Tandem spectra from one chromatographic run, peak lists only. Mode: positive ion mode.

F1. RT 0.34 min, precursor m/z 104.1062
77.0079 6
82.0149 9
100.0237 11
104.1075 100

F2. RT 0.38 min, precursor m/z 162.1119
85.0263 24
86.9886 11
87.9919 10
88.9916 8
100.0211 8
102.0904 15
103.0243 28
103.0397 44
104.0257 16
105.0026 37
117.9812 9
121.0345 25
123.0131 20
123.0357 12
124.9801 12
133.0342 28
134.0396 12
138.9341 9
151.0476 11
152.0434 8
156.9696 9
162.1133 100

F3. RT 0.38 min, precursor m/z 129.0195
82.0141 17
83.0124 11
84.0101 5
86.9918 84
87.9927 13
88.9886 22
95.0441 3
96.9886 8
97.9877 3
100.0231 23
101.0267 6
102.0207 10
105.0026 100
106.0039 39
106.9990 26
110.0103 6
118.0340 20
119.0347 9
123.0122 84
124.0137 16
125.0134 11
129.0186 4

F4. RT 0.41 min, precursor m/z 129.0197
82.0135 16
84.9579 5
86.9920 71
87.9932 12
88.9924 12
96.9891 10
97.1062 4
98.9831 6
100.0235 23
101.0247 8
105.0024 100
106.0033 37
107.0090 4
108.0064 3
110.0053 6
111.0003 3
118.0333 29
119.0388 14
123.0126 61
123.0412 5
124.0144 28
125.0146 8

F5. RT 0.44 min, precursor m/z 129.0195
82.0153 10
83.0155 30
84.0804 10
84.9580 9
86.9912 55
87.9905 37
88.9917 29
96.9865 29
97.9793 9
97.9898 12
100.0231 17
101.0214 11
105.0022 100
106.0028 30
107.0081 30
110.0072 16
118.0325 30
120.9809 8
123.0125 57
124.0144 14
125.0213 11
129.0220 8

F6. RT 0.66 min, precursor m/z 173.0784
78.9979 12
84.9581 100
90.9043 9
102.9642 8
113.9631 11
117.9347 10
130.9392 10
137.0430 10
143.9984 21
154.9376 12

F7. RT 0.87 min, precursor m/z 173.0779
84.9598 100
100.0229 12
102.9698 47
107.9430 9
113.9383 17
118.9104 18
118.9402 4
120.9781 12
122.0183 17
141.9570 8
162.9740 13
167.0412 12
173.0783 10

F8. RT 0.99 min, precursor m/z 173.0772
74.9750 10
84.9587 100
102.9694 14
113.9681 17
116.0606 10
122.0158 4
126.9700 12
127.8968 6
128.1191 7
130.9651 7
133.0135 12
136.9527 9
140.9473 11
143.9694 10
148.9753 11
170.9678 9

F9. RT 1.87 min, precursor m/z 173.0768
80.9915 15
84.9585 100
99.0027 8
102.9714 44
107.9507 9
109.1005 11
122.0216 12
130.9658 5
141.0151 13
144.9616 10
156.9991 10

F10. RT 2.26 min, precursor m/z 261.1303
79.0525 7
85.0291 7
91.0476 6
95.0501 6
121.0638 8
123.0784 7
138.0480 7
144.0196 8
149.0272 6
150.0499 8
157.0884 6
161.0702 7
161.0964 8
174.9890 7
179.0588 6
184.0704 6
189.0631 6
203.0831 11
213.9816 7
218.0204 6
218.1555 6
261.1310 100

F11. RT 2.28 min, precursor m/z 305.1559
91.0542 26
92.0484 12
94.0669 10
98.9776 10
103.0179 10
105.0455 11
111.0765 11
119.0380 21
123.0879 11
128.0397 10
137.0205 10
157.0346 11
159.0615 11
159.1016 15
164.1085 14
169.0766 10
199.0996 14
225.0393 10
256.1414 12
258.0583 10
288.2156 12
305.1580 100

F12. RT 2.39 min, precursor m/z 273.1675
79.0543 18
81.0667 8
85.0260 8
91.0541 14
95.0463 7
105.0468 8
109.9973 7
119.0842 10
121.0929 7
127.0808 7
133.0167 7
136.0568 12
139.1120 13
145.1023 12
174.9872 7
184.1018 6
190.9675 7
193.1230 7
209.0247 9
238.1008 8
255.1216 12
273.1669 100

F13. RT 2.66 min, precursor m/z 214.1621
75.0247 15
77.0017 4
79.0201 100
80.0212 12
81.0017 4
93.0389 10
95.0171 6
97.0302 7
97.0617 4
99.0601 4
103.0590 7
109.0984 4
113.0254 5
114.0637 5
115.0559 5
117.0715 7
118.9671 4
159.0539 6
173.1324 7
180.0791 5
191.1472 10
214.1646 4

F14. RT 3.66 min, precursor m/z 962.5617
86.0956 14
124.9989 11
184.0728 100
185.0755 6

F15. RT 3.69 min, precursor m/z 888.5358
86.0957 19
124.9986 14
184.0726 100
185.0757 5

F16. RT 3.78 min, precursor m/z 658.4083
79.0544 2
81.0698 3
83.0478 3
86.0959 32
87.0983 5
91.0540 3
95.0857 2
121.0622 2
124.9992 28
131.0823 3
143.0089 2
184.0730 100
185.0763 6
341.3021 2
503.3772 3
517.3876 5
658.4087 5

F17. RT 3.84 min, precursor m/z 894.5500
86.0963 16
124.9993 12
184.0733 100
185.0766 6

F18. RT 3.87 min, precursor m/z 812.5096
86.0960 17
124.9992 14
184.0730 100
185.0767 5

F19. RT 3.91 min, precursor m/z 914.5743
86.0957 17
124.9992 12
184.0730 100
185.0761 5

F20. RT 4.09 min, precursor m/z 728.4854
86.0956 29
124.9990 18
184.0724 100
185.0773 6
728.4853 6

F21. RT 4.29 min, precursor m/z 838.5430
86.0959 21
124.9995 15
184.0731 100
185.0766 6

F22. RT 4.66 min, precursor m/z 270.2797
83.0842 19
135.1157 12
191.1811 14
242.1273 14
252.2644 9
268.0045 15
270.2819 100

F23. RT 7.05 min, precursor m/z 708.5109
86.0952 6
91.0528 6
147.1180 10
184.0720 29
251.0435 29
307.1101 8
327.0763 49
328.0825 14
383.1417 77
384.1438 20
439.2030 93
440.2061 22
495.2668 100
496.2695 40
551.3273 40
552.3242 17
607.3917 57
608.3952 25
609.3920 7
663.4573 43
664.4592 23
708.5112 20

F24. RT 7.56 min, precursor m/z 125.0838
74.9202 29
83.0576 100
84.0536 57
107.0602 36
108.0638 35

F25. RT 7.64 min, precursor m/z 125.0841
83.0587 34
84.0425 22
84.0679 29
107.0583 14
110.9445 14
125.0834 100

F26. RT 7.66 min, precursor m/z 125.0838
81.0530 22
83.0608 30
106.0651 15
108.0619 24
125.0810 100

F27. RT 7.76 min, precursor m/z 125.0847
81.0542 7
82.0632 8
83.0598 100
84.0380 8
85.0461 8
107.0615 13

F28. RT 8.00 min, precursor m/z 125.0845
80.0467 23
83.0607 71
84.0448 17
84.0565 24
125.0883 100

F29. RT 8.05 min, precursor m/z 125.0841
82.9368 13
83.0608 96
106.0518 14
107.0609 26
125.0822 100

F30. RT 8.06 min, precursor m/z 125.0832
80.0469 32
83.0597 100
84.0569 48
107.0588 37

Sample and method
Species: Mus musculus
MS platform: maXis
Preparation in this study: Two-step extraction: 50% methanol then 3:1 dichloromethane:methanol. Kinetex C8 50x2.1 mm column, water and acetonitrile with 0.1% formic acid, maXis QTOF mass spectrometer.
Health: uninfected control
Material: heart tissue
Data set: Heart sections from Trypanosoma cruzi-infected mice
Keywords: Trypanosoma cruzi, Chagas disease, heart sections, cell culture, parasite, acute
